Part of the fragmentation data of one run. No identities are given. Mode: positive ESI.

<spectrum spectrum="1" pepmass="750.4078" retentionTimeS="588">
<masses>205.947 226.955 262.871 268.966 331.248 393.118 419.337 431.116 517.235 518.794 620.972 633.238 694.343 709.377 710.384 711.279 711.375 712.385 713.388 714.360 748.544 750.413</masses>
<heights>5.9 5.9 6.7 5.8 5.6 5.8 5.5 5.5 5.9 5.3 6.3 5.5 5.8 100.0 61.7 5.8 60.7 39.3 15.6 5.4 5.4 12.7</heights>
</spectrum>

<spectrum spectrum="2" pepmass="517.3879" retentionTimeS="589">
<masses>148.050 167.998 183.111 184.896 185.890 190.930 226.951 233.112 261.176 382.831 413.404 461.765 472.432 473.272 477.173 481.316 515.345 517.386</masses>
<heights>3.2 4.5 3.4 3.5 5.4 3.1 4.0 3.1 4.1 3.4 3.3 3.3 3.7 3.3 3.7 4.9 6.6 100.0</heights>
</spectrum>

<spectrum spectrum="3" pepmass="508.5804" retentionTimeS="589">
<masses>166.079 226.942 256.262 270.316 306.892 344.000 351.728 367.304 371.165 395.232 418.914 439.158 449.124 467.360 490.543 501.661 506.241 508.577</masses>
<heights>5.0 6.0 7.9 5.6 4.9 4.9 5.7 5.6 6.3 6.7 8.3 5.5 5.3 6.0 5.9 5.2 6.0 100.0</heights>
</spectrum>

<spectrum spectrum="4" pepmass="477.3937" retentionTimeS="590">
<masses>111.114 139.087 151.073 166.041 177.090 193.156 235.143 284.912 292.157 347.330 367.149 369.200 408.317 413.356 418.372 445.269 445.366 446.360 457.327 459.283 475.318</masses>
<heights>44.3 44.3 46.8 60.8 51.9 51.9 74.7 44.3 63.3 50.6 59.5 64.6 46.8 48.1 44.3 45.6 100.0 39.2 53.2 53.2 96.2</heights>
</spectrum>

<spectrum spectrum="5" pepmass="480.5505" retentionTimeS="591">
<masses>145.098 151.073 158.965 166.167 197.071 217.126 226.951 228.263 313.817 346.860 385.226 394.248 397.289 411.348 414.332 432.329 438.188 443.818 444.824 445.795 477.391 480.550</masses>
<heights>4.2 4.2 4.1 4.2 3.9 5.4 5.3 3.8 4.7 3.9 4.0 4.6 4.1 13.2 4.2 4.5 4.7 3.9 4.9 5.0 4.7 100.0</heights>
</spectrum>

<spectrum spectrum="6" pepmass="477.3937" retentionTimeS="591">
<masses>153.165 157.101 166.092 177.001 187.121 199.979 206.900 242.922 256.259 257.305 263.931 273.951 352.782 367.333 411.344 423.379 461.333 472.853 474.325 475.327 475.366 475.427</masses>
<heights>45.6 48.5 43.7 43.7 39.8 50.5 42.7 41.7 52.4 46.6 63.1 43.7 44.7 48.5 82.5 48.5 47.6 41.7 39.8 100.0 39.8 41.7</heights>
</spectrum>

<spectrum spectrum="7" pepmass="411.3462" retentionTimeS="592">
<masses>133.088 137.073 144.088 157.102 175.955 245.239 250.163 309.237 313.289 314.223 323.214 342.237 350.167 370.820 371.164 391.340 392.340 393.356 400.023 409.284 409.318 411.344</masses>
<heights>3.3 3.1 3.5 6.0 3.4 2.8 2.9 2.7 2.7 2.8 2.7 2.9 3.3 2.8 3.9 3.7 8.0 2.9 2.7 3.2 2.8 100.0</heights>
</spectrum>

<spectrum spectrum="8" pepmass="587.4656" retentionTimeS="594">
<masses>201.171 215.931 265.139 295.159 296.117 301.260 315.085 318.848 319.879 380.817 382.812 412.167 431.915 516.933 518.391 519.143 519.397 580.106 580.633 585.487 585.579 587.462</masses>
<heights>3.3 3.5 4.5 3.1 2.6 2.8 3.8 3.2 2.7 3.4 2.9 3.2 3.2 3.9 3.5 2.9 3.2 2.9 4.0 3.5 2.8 100.0</heights>
</spectrum>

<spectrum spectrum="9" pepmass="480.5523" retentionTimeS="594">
<masses>226.954 235.131 239.232 242.283 274.132 301.021 301.208 342.857 356.880 369.813 382.952 389.921 411.327 412.341 413.352 419.391 437.329 438.347 455.351 459.817 478.319 480.549</masses>
<heights>6.2 7.5 5.1 4.8 4.8 5.8 5.4 5.1 5.2 5.2 6.2 5.0 6.0 5.4 5.1 5.2 8.5 6.2 5.5 5.2 5.2 100.0</heights>
</spectrum>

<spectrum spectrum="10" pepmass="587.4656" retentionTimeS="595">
<masses>131.088 158.968 179.072 224.177 226.948 245.061 250.169 372.885 379.742 384.840 410.202 432.838 448.842 505.355 517.389 518.391 518.804 519.156 554.884 582.578 584.376 587.463</masses>
<heights>5.6 4.0 4.2 4.9 4.2 5.3 4.7 4.2 4.2 4.1 3.8 4.9 4.1 5.5 25.0 7.3 3.9 6.6 4.3 3.8 4.2 100.0</heights>
</spectrum>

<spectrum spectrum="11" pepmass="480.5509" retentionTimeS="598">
<masses>199.054 229.275 256.310 262.136 288.698 340.003 382.337 394.363 396.964 411.338 419.249 437.334 446.791 465.537 477.410 480.550</masses>
<heights>6.5 6.0 14.5 6.5 10.2 7.3 5.7 5.7 6.8 8.0 6.3 8.6 8.3 7.1 10.6 100.0</heights>
</spectrum>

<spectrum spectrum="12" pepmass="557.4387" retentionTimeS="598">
<masses>230.978 284.822 288.923 334.273 352.289 370.089 381.303 398.770 430.944 489.264 489.334 490.335 554.451 554.867 555.364 555.440 555.863 557.436</masses>
<heights>8.7 7.7 6.8 8.3 9.4 9.4 8.3 8.1 9.6 9.6 7.2 7.9 8.9 16.6 6.8 7.4 8.7 100.0</heights>
</spectrum>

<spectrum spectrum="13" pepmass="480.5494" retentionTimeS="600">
<masses>183.065 188.056 216.062 221.011 223.069 226.948 228.268 247.756 256.305 314.847 326.311 336.835 348.298 367.328 394.828 411.344 412.364 437.037 444.303 446.882 477.324 480.549</masses>
<heights>7.8 6.2 6.6 6.7 6.2 6.1 7.0 6.0 6.9 6.0 7.3 6.5 7.1 6.0 5.0 5.2 5.6 5.6 6.0 5.3 9.7 100.0</heights>
</spectrum>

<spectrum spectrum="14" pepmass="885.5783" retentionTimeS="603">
<masses>185.012 226.947 268.258 353.807 360.332 410.473 413.268 414.265 446.215 451.363 461.859 466.537 493.364 494.562 495.299 495.557 496.302 496.569 497.309 502.343 549.243 553.407</masses>
<heights>7.4 10.7 8.1 6.9 7.8 6.6 20.8 9.8 7.1 9.6 6.9 6.5 6.9 25.4 100.0 9.9 45.4 6.5 8.1 7.5 6.9 7.1</heights>
</spectrum>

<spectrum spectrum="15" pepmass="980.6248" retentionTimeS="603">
<masses>200.951 643.288 644.289 645.294</masses>
<heights>3.2 100.0 39.7 10.4</heights>
</spectrum>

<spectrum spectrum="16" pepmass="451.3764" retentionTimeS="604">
<masses>109.976 114.092 177.091 180.981 189.007 255.059 267.011 295.956 336.850 338.343 339.341 342.087 359.245 368.826 378.215 381.348 408.671 413.269 413.388 414.271 451.374</masses>
<heights>5.6 6.7 4.8 4.7 5.7 4.9 5.4 4.7 4.5 7.5 3.1 7.0 4.7 4.9 5.2 7.5 5.2 9.6 7.4 5.3 100.0</heights>
</spectrum>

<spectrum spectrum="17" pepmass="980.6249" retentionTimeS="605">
<masses>509.602 643.289 644.058 644.288 645.294 646.294</masses>
<heights>4.4 100.0 3.8 40.1 10.8 3.6</heights>
</spectrum>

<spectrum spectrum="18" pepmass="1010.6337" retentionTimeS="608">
<masses>226.950 643.290 673.298 674.302 675.301 676.308</masses>
<heights>4.1 3.8 100.0 52.9 14.2 4.3</heights>
</spectrum>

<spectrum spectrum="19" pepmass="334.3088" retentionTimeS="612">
<masses>114.095 125.092 139.112 200.066 207.756 212.859 249.219 262.900 268.875 281.159 303.301 321.324 332.162 334.307</masses>
<heights>9.2 6.0 12.5 7.8 6.5 8.4 8.0 7.2 7.2 5.6 6.3 9.3 5.9 100.0</heights>
</spectrum>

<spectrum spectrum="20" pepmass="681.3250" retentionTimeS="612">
<masses>334.320 341.366 430.913 472.186 493.255 520.187 521.306 521.409 549.286 565.272 575.261 579.289 580.336 593.314 593.334 593.776 594.321 595.323 607.300 621.288 670.725 681.323</masses>
<heights>9.5 16.4 8.8 9.2 11.9 11.7 23.0 10.7 14.3 14.9 12.1 14.0 9.2 11.4 12.6 10.0 47.7 35.2 10.4 12.3 8.8 100.0</heights>
</spectrum>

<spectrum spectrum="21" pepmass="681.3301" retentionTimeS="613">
<masses>135.023 158.965 339.342 448.267 484.221 493.257 494.267 521.288 565.284 576.258 579.291 593.304 593.322 594.318 595.319 596.311 621.328 635.270 635.304 678.483 679.441 681.328</masses>
<heights>3.2 3.9 7.6 2.8 2.7 3.9 4.6 4.9 4.3 2.9 4.3 3.4 3.7 13.5 6.7 3.6 3.2 3.8 3.2 2.7 3.8 100.0</heights>
</spectrum>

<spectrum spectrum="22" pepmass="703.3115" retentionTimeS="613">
<masses>158.963 226.951 362.053 362.929 363.270 430.913 515.242 516.237 543.275 544.274 566.892 593.303 594.315 598.253 599.248 601.873 614.244 615.297 616.302 617.239 617.303 703.310</masses>
<heights>13.6 23.2 6.4 8.7 8.4 11.6 6.6 7.6 9.6 7.4 8.4 15.4 8.7 12.4 6.3 6.7 6.0 35.5 18.7 7.4 8.6 100.0</heights>
</spectrum>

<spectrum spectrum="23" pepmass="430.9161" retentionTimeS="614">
<masses>117.073 121.038 126.906 155.186 158.962 159.988 226.952 227.956 241.194 255.104 256.218 273.891 294.938 315.844 344.181 350.189 360.316 362.926 425.893 428.302 428.410 429.343</masses>
<heights>6.5 4.7 6.1 5.7 18.6 4.7 100.0 5.8 5.3 5.2 4.9 4.9 7.4 5.0 4.9 6.3 11.6 7.2 5.5 7.7 4.8 6.3</heights>
</spectrum>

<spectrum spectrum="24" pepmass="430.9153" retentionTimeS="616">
<masses>109.097 145.107 158.967 165.094 184.895 202.203 226.918 226.953 227.954 229.962 252.880 255.095 293.206 294.938 311.286 320.861 334.308 360.325 361.329 373.300 428.233 429.306</masses>
<heights>5.5 5.1 15.8 6.2 5.1 5.8 6.8 100.0 9.4 4.9 8.0 5.0 5.1 8.6 6.1 11.2 8.1 6.5 4.9 5.7 5.6 10.0</heights>
</spectrum>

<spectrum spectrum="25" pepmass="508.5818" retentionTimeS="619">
<masses>161.093 226.954 236.880 237.082 256.266 268.301 270.321 285.323 306.893 346.778 371.883 410.456 421.240 427.349 430.927 441.281 468.351 496.216 505.345 505.521 506.562 508.582</masses>
<heights>2.2 5.4 1.9 1.8 2.2 2.7 4.3 3.1 4.7 2.0 1.9 2.0 2.1 1.9 1.8 2.0 4.0 2.2 3.3 1.9 3.4 100.0</heights>
</spectrum>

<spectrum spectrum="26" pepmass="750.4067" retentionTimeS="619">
<masses>158.959 219.099 226.955 243.941 320.861 410.130 412.337 413.284 414.268 422.160 508.578 570.207 648.795 683.393 709.381 710.385 711.380 712.382 746.840 746.881 747.840 747.914</masses>
<heights>17.7 10.1 9.5 11.1 9.7 11.7 11.9 17.7 16.5 8.7 15.3 8.7 8.7 8.7 86.7 57.3 100.0 16.1 15.5 10.9 21.3 10.5</heights>
</spectrum>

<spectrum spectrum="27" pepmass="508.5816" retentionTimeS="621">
<masses>98.101 139.070 182.078 195.075 226.951 232.125 254.278 284.289 295.149 306.898 353.950 372.970 413.262 440.153 445.358 461.663 463.380 463.440 464.391 505.852 506.734 508.582</masses>
<heights>2.2 1.9 2.0 1.7 6.6 2.0 1.9 1.8 2.2 2.9 2.0 2.4 2.9 1.8 2.0 2.0 4.5 2.2 3.1 1.8 2.0 100.0</heights>
</spectrum>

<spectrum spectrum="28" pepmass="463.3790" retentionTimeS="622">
<masses>109.074 122.103 139.070 140.077 158.965 177.120 214.251 226.949 227.960 242.279 307.370 333.273 375.364 393.387 395.046 402.307 424.239 427.348 430.377 445.372 446.345 461.273</masses>
<heights>78.2 65.2 57.9 56.5 88.3 71.0 82.6 60.9 57.9 66.7 63.7 69.5 65.2 75.3 65.2 100.0 73.9 60.9 59.4 60.9 62.3 60.9</heights>
</spectrum>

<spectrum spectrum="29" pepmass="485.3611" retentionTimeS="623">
<masses>135.056 146.100 208.061 216.918 220.997 226.950 268.960 401.808 404.326 439.168 452.781 454.277 464.524 466.087 469.315 481.562 482.312 482.544 482.788 483.365 483.535 485.360</masses>
<heights>2.5 2.0 4.4 2.0 2.2 2.6 2.2 2.0 2.1 2.3 2.4 2.2 2.0 2.0 2.6 2.5 3.2 6.8 2.0 3.8 3.5 100.0</heights>
</spectrum>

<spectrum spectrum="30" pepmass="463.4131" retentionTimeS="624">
<masses>99.043 134.024 158.970 171.020 220.098 226.947 242.280 253.143 308.897 333.077 341.204 344.307 352.797 357.031 371.676 381.159 395.322 423.326 446.378 447.387 460.795 463.412</masses>
<heights>11.9 11.3 12.7 12.7 9.7 20.5 22.1 10.5 11.1 11.9 11.9 12.9 13.7 10.0 10.8 12.9 11.9 14.8 10.2 13.2 12.4 100.0</heights>
</spectrum>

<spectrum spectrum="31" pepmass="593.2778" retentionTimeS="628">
<masses>167.110 239.109 251.225 252.875 362.936 388.854 421.237 449.281 452.228 468.522 473.398 475.260 487.214 488.231 503.244 504.243 549.280 576.444 576.504 591.425 591.469 593.276</masses>
<heights>8.9 8.9 9.0 19.2 10.9 13.7 19.8 9.2 11.9 9.6 9.2 14.7 9.2 9.2 39.4 42.6 26.0 10.5 9.4 8.9 14.3 100.0</heights>
</spectrum>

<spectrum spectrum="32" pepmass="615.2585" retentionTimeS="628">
<masses>158.964 172.115 193.117 216.918 219.092 243.934 272.188 272.263 338.350 358.193 359.260 551.803 557.070 562.165 571.295 592.869 612.431 613.346 613.386 613.447 613.555 615.257</masses>
<heights>10.8 10.8 13.8 11.5 10.5 11.5 12.3 14.6 10.5 12.3 11.3 13.1 10.8 10.5 11.3 11.8 11.5 28.2 11.5 19.5 11.0 100.0</heights>
</spectrum>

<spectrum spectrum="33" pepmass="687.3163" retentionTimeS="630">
<masses>189.065 226.957 229.151 236.151 318.870 468.190 472.044 509.189 510.205 527.202 542.227 543.225 556.004 601.281 609.259 616.496 629.278 642.281 643.287 644.284 685.428 687.312</masses>
<heights>5.2 6.4 5.1 4.9 4.9 5.0 5.0 8.7 6.7 10.9 8.6 8.7 5.2 6.0 5.7 9.7 6.2 21.1 22.9 10.7 6.4 100.0</heights>
</spectrum>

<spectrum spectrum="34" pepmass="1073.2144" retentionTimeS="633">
<masses>158.965 178.082 226.953 494.549 527.205 528.202 529.219 541.216 542.227 543.226 544.230 593.333 611.259 611.305 612.263 619.302 641.186 641.275 641.339 642.276 643.285 644.290</masses>
<heights>7.6 8.2 16.3 9.5 33.4 12.9 8.6 8.6 28.6 25.1 9.7 7.9 18.6 9.7 11.3 9.5 9.5 100.0 12.4 80.2 53.4 30.1</heights>
</spectrum>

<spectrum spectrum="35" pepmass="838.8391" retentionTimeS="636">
<masses>121.097 133.096 139.862 158.966 161.095 173.129 216.944 226.950 349.079 362.928 363.220 430.959 495.718 566.881 634.877 640.375 642.284 643.277 702.865 835.537 836.550 838.840</masses>
<heights>11.5 10.0 10.4 22.3 10.2 9.7 9.7 100.0 11.5 13.6 10.0 10.0 11.3 20.3 21.9 10.6 12.1 11.5 22.7 16.7 11.9 13.0</heights>
</spectrum>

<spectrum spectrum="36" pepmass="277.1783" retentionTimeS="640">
<masses>144.004 153.056 195.910 211.143 219.095 235.051 235.109 257.101 262.000 275.129 275.188 277.177</masses>
<heights>7.1 7.5 7.7 10.4 7.9 7.9 8.5 7.7 7.5 9.1 11.2 100.0</heights>
</spectrum>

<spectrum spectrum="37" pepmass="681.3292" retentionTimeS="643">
<masses>145.110 158.955 209.087 226.956 311.274 405.932 449.273 454.939 479.235 484.054 503.245 505.248 522.301 547.995 549.287 550.291 593.272 594.281 595.455 607.246 677.568 681.328</masses>
<heights>8.7 10.1 8.5 28.8 9.7 9.7 8.5 9.9 8.7 10.6 58.1 15.4 8.5 9.5 25.0 22.8 76.9 37.4 8.5 8.7 8.7 100.0</heights>
</spectrum>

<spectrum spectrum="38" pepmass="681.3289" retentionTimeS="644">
<masses>158.963 226.952 235.131 349.210 406.855 442.891 475.314 480.269 502.227 503.251 525.858 549.285 550.288 593.273 594.274 597.292 608.807 635.289 636.288 636.333 677.458 681.331</masses>
<heights>11.4 12.6 4.4 4.4 4.5 4.8 5.9 4.5 8.4 11.5 4.7 12.6 7.9 48.8 9.4 4.6 5.2 12.3 8.6 4.4 5.7 100.0</heights>
</spectrum>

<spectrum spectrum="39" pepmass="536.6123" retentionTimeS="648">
<masses>149.135 158.965 183.119 184.893 196.130 197.132 259.119 307.245 324.269 337.241 349.095 404.810 420.802 450.742 451.879 471.796 481.448 489.803 504.805 521.450 534.600 536.614</masses>
<heights>9.1 11.1 9.5 8.9 9.8 9.3 8.7 9.3 10.4 10.0 8.7 10.2 12.6 9.1 10.2 9.1 9.3 11.9 12.4 9.3 11.9 100.0</heights>
</spectrum>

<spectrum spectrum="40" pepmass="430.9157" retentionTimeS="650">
<masses>151.151 158.969 160.979 184.889 197.227 226.951 227.215 227.960 228.956 252.880 288.925 294.940 295.121 320.853 363.980 388.864 409.275 428.221 429.226 429.291 429.379</masses>
<heights>12.6 26.1 7.3 8.8 9.4 100.0 9.4 10.2 10.4 7.7 7.7 7.1 10.6 8.3 11.2 7.5 7.5 7.9 8.8 10.4 6.9</heights>
</spectrum>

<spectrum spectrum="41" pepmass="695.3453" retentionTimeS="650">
<masses>284.807 284.936 335.300 503.241 504.255 514.902 549.286 550.276 575.217 575.272 576.264 582.894 593.275 594.279 595.281 617.239 621.314 633.359 649.294 693.255 693.479 695.343</masses>
<heights>8.1 7.0 7.2 22.2 12.0 6.3 23.9 11.4 6.3 7.3 10.1 7.3 45.7 32.1 7.2 6.4 9.2 6.9 10.1 19.8 12.4 100.0</heights>
</spectrum>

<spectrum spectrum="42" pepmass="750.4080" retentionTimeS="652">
<masses>123.117 158.966 246.109 442.871 460.245 470.312 494.560 495.563 541.858 582.862 583.871 673.461 693.349 704.666 707.188 709.377 710.384 711.385 712.382 746.847 747.856 748.871</masses>
<heights>8.1 7.4 7.6 8.2 6.7 7.0 9.7 9.2 8.6 7.9 10.4 7.7 9.1 7.9 7.4 100.0 55.4 55.7 9.1 10.6 15.8 9.9</heights>
</spectrum>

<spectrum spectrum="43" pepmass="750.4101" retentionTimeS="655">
<masses>226.953 270.077 378.816 388.853 427.274 449.129 493.307 494.563 522.593 548.190 575.270 634.283 695.481 705.516 709.378 710.387 711.381 711.467 712.385 746.233 747.840 748.851</masses>
<heights>14.1 8.3 7.9 9.2 9.0 8.4 9.4 11.2 8.1 8.4 9.2 15.8 8.1 8.4 100.0 50.1 44.2 8.3 15.1 8.3 15.4 12.8</heights>
</spectrum>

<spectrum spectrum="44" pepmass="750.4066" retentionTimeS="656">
<masses>158.966 189.097 226.954 321.868 390.958 430.920 447.894 495.562 508.567 559.336 633.277 693.345 694.330 702.742 709.381 710.380 711.380 712.382 728.817 746.851 747.852 750.413</masses>
<heights>11.5 10.9 15.1 13.2 10.3 13.2 15.7 10.5 10.9 9.6 14.9 14.7 9.4 9.0 100.0 57.0 70.7 43.0 9.0 13.2 18.4 9.6</heights>
</spectrum>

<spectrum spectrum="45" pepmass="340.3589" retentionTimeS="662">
<masses>102.091 116.104 125.097 130.123 144.136 151.152 161.128 164.121 169.970 186.181 191.900 193.198 214.212 228.227 237.242 242.253 243.136 301.153 337.114 338.341 340.356</masses>
<heights>5.0 9.6 6.4 5.7 4.7 5.7 5.5 4.8 5.0 4.9 3.7 5.6 4.8 5.4 5.8 4.9 4.3 5.6 4.6 9.2 100.0</heights>
</spectrum>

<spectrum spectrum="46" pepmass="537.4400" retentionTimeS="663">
<masses>119.088 120.094 121.100 145.101 159.115 171.122 187.147 211.156 213.173 226.949 235.165 241.193 276.153 336.913 421.796 439.512 444.375 445.379 448.889 489.478 535.510 535.577</masses>
<heights>23.1 20.7 23.1 23.6 32.2 33.9 19.4 19.4 21.5 19.8 21.9 20.7 24.0 28.1 24.0 19.4 100.0 36.3 21.5 23.1 34.3 20.7</heights>
</spectrum>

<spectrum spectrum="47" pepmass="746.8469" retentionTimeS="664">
<masses>158.965 211.031 211.060 306.147 362.930 380.193 388.862 398.715 409.356 411.849 420.893 448.822 476.422 494.575 523.593 598.184 608.885 709.383 710.387 711.385 744.820 746.841</masses>
<heights>15.5 6.4 6.9 6.5 6.4 9.0 6.5 7.7 6.5 6.1 6.1 6.5 6.1 10.2 7.2 6.8 11.5 100.0 34.6 10.1 16.2 33.5</heights>
</spectrum>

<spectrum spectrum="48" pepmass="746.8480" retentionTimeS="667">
<masses>162.122 177.114 179.069 188.919 240.918 341.060 352.916 418.229 472.908 494.576 522.599 575.497 583.878 677.027 709.375 710.387 711.375 712.381 743.556 744.560 744.826 746.838</masses>
<heights>7.6 8.8 7.6 13.9 7.9 8.1 8.3 9.5 8.6 13.0 7.7 7.7 7.9 8.6 100.0 26.8 13.2 10.6 11.1 8.3 23.4 15.0</heights>
</spectrum>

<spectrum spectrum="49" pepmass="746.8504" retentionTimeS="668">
<masses>257.078 296.945 334.242 425.107 430.917 444.839 445.314 472.968 473.171 500.768 522.594 556.899 653.329 678.487 693.343 709.375 710.382 711.373 743.477 744.502 744.830 746.843</masses>
<heights>10.9 10.9 11.2 9.4 14.4 9.2 12.7 11.2 9.2 9.2 9.2 9.9 10.3 9.7 9.9 100.0 36.7 12.2 9.7 12.4 36.1 42.3</heights>
</spectrum>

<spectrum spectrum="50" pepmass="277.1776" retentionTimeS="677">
<masses>74.034 135.113 149.093 182.062 194.114 219.095 232.092 238.054 249.056 250.118 257.193 263.927 275.118 277.178</masses>
<heights>6.1 3.9 4.0 4.3 4.8 3.8 5.9 4.5 5.9 4.3 3.8 4.8 4.7 100.0</heights>
</spectrum>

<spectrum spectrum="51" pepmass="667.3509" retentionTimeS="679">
<masses>135.056 158.966 226.954 311.297 362.926 448.266 449.258 491.199 494.268 498.898 503.240 504.245 549.291 550.290 551.294 593.275 611.035 621.316 622.306 623.335 665.481 667.347</masses>
<heights>8.7 25.4 32.6 9.1 21.1 16.1 12.2 26.1 14.7 9.4 22.0 8.9 25.4 11.8 9.9 28.6 9.8 14.9 9.8 9.8 9.1 100.0</heights>
</spectrum>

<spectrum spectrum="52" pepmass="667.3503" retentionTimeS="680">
<masses>158.963 162.083 223.076 226.950 362.927 420.922 422.238 430.914 448.252 491.208 503.244 504.258 549.286 550.292 551.295 593.278 594.281 621.310 622.301 635.893 664.597 667.348</masses>
<heights>23.4 10.4 10.9 34.8 23.9 12.6 14.9 16.0 31.1 27.5 57.1 11.7 23.4 14.5 12.4 34.5 13.0 20.3 23.9 10.9 11.5 100.0</heights>
</spectrum>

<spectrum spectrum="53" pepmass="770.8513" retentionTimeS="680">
<masses>90.981 158.966 185.129 195.005 226.951 241.158 275.215 362.927 381.172 430.920 498.897 522.629 566.884 634.846 634.888 701.431 703.884 705.803 766.659 767.649 768.655 770.859</masses>
<heights>11.1 43.4 12.7 11.1 100.0 12.0 10.9 17.8 11.3 40.2 28.0 12.7 24.9 21.3 10.9 12.0 11.1 11.3 18.2 14.6 15.2 18.9</heights>
</spectrum>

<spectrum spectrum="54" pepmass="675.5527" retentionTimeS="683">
<masses>110.041 135.009 199.801 222.159 226.952 235.130 263.161 263.293 264.017 264.164 268.965 291.202 320.263 347.253 348.265 349.273 385.065 503.447 656.393 672.090 672.630 675.551</masses>
<heights>8.0 7.5 8.8 9.1 10.7 25.6 100.0 7.3 9.6 12.1 9.6 8.1 7.8 14.8 18.3 20.2 7.2 9.2 7.6 7.3 9.6 13.9</heights>
</spectrum>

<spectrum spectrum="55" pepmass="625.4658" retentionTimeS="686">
<masses>141.181 149.110 151.122 226.953 253.070 283.319 299.311 312.305 331.183 340.363 341.355 358.363 418.877 450.522 455.287 477.247 519.379 569.559 622.692 623.528 623.657 625.461</masses>
<heights>7.2 6.6 6.6 14.8 6.4 7.3 6.4 7.5 7.6 14.6 8.1 6.7 6.4 7.6 7.2 7.3 7.0 7.2 6.7 8.8 6.7 100.0</heights>
</spectrum>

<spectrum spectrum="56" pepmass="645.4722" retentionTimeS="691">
<masses>127.148 146.116 161.133 226.951 266.280 271.157 273.173 321.275 331.991 347.182 580.843 584.557 607.506 618.851 623.643 641.559 642.480 642.569 642.911 643.511 643.617 645.473</masses>
<heights>9.8 8.1 8.5 12.8 7.6 8.1 7.9 8.7 8.9 8.3 7.8 7.6 9.4 9.2 7.6 8.5 8.5 7.8 7.9 17.4 9.1 100.0</heights>
</spectrum>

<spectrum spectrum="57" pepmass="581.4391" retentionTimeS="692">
<masses>135.113 151.112 161.105 174.946 176.156 213.167 215.153 240.261 243.949 257.270 296.346 323.337 362.937 380.470 447.904 470.383 480.516 492.548 535.416 540.226 579.465 581.436</masses>
<heights>7.7 8.0 7.2 8.6 6.8 7.1 7.2 7.7 6.5 7.4 6.6 6.3 6.9 7.4 9.8 6.5 9.7 10.0 6.5 7.4 14.6 100.0</heights>
</spectrum>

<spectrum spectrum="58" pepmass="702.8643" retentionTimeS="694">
<masses>158.965 219.098 226.951 227.959 249.159 302.169 344.140 362.920 369.901 430.915 431.917 432.927 494.567 498.900 498.950 566.893 607.374 619.290 653.551 698.980 699.436 699.476</masses>
<heights>30.2 8.5 100.0 9.6 8.5 8.5 8.5 20.8 9.4 52.4 14.4 9.6 8.3 20.7 10.3 20.7 9.0 10.9 9.4 12.9 9.0 9.4</heights>
</spectrum>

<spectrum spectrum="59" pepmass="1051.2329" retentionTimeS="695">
<masses>226.952 279.243 319.196 433.898 460.228 461.235 488.212 492.258 505.218 520.247 521.247 559.270 560.265 561.274 587.263 588.776 589.285 619.159 619.290 620.294 621.300 1047.770</masses>
<heights>19.0 8.1 8.4 9.7 19.3 11.9 7.8 11.1 9.0 36.0 14.0 39.5 13.6 9.2 16.5 8.3 10.6 8.4 100.0 61.1 16.2 9.2</heights>
</spectrum>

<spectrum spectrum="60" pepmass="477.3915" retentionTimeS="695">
<masses>114.095 158.965 162.950 195.120 226.951 243.291 243.937 256.186 256.259 259.853 270.316 280.169 284.298 312.321 343.008 362.879 367.005 474.296 474.399 474.488 475.313 477.396</masses>
<heights>40.2 42.4 39.1 47.8 45.7 45.7 95.7 51.1 100.0 39.1 46.7 41.3 40.2 43.5 47.8 45.7 51.1 59.8 53.3 50.0 47.8 70.7</heights>
</spectrum>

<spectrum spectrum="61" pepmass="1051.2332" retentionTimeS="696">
<masses>226.953 362.933 460.222 461.226 492.255 505.224 520.244 521.252 559.271 560.265 561.286 587.275 619.291 620.296 621.301 622.309 1049.232 1051.233</masses>
<heights>8.6 4.5 7.4 3.3 6.8 3.2 13.0 7.7 17.0 9.2 3.6 4.5 100.0 60.7 18.0 3.4 3.0 5.9</heights>
</spectrum>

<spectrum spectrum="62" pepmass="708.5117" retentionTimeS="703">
<masses>162.097 226.950 267.047 383.140 431.894 438.875 439.204 440.209 494.568 495.267 496.267 551.330 552.333 607.386 609.404 649.904 663.452 664.452 665.451 705.504 706.466 708.508</masses>
<heights>6.0 24.7 5.9 9.4 7.0 5.9 21.5 8.4 8.0 52.7 30.4 24.7 18.5 11.7 6.5 7.1 100.0 31.3 9.2 13.5 7.2 67.9</heights>
</spectrum>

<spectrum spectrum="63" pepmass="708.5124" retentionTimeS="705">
<masses>383.146 439.204 440.207 495.266 496.268 497.277 551.327 552.330 553.341 607.388 608.402 663.453 664.457 665.458 666.462 706.473 708.511</masses>
<heights>2.6 15.1 3.9 72.3 26.2 4.7 29.2 18.1 4.5 11.8 4.5 84.9 43.2 9.2 3.1 4.1 100.0</heights>
</spectrum>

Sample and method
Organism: Cyanobacteria
Mass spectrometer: maXis
Study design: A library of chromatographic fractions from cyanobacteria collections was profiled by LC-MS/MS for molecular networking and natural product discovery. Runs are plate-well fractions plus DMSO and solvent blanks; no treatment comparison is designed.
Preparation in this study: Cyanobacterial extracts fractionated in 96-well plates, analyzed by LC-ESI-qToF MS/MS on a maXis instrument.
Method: LC-ESI-qToF MS/MS, maXis
Study: Cyanobacteria
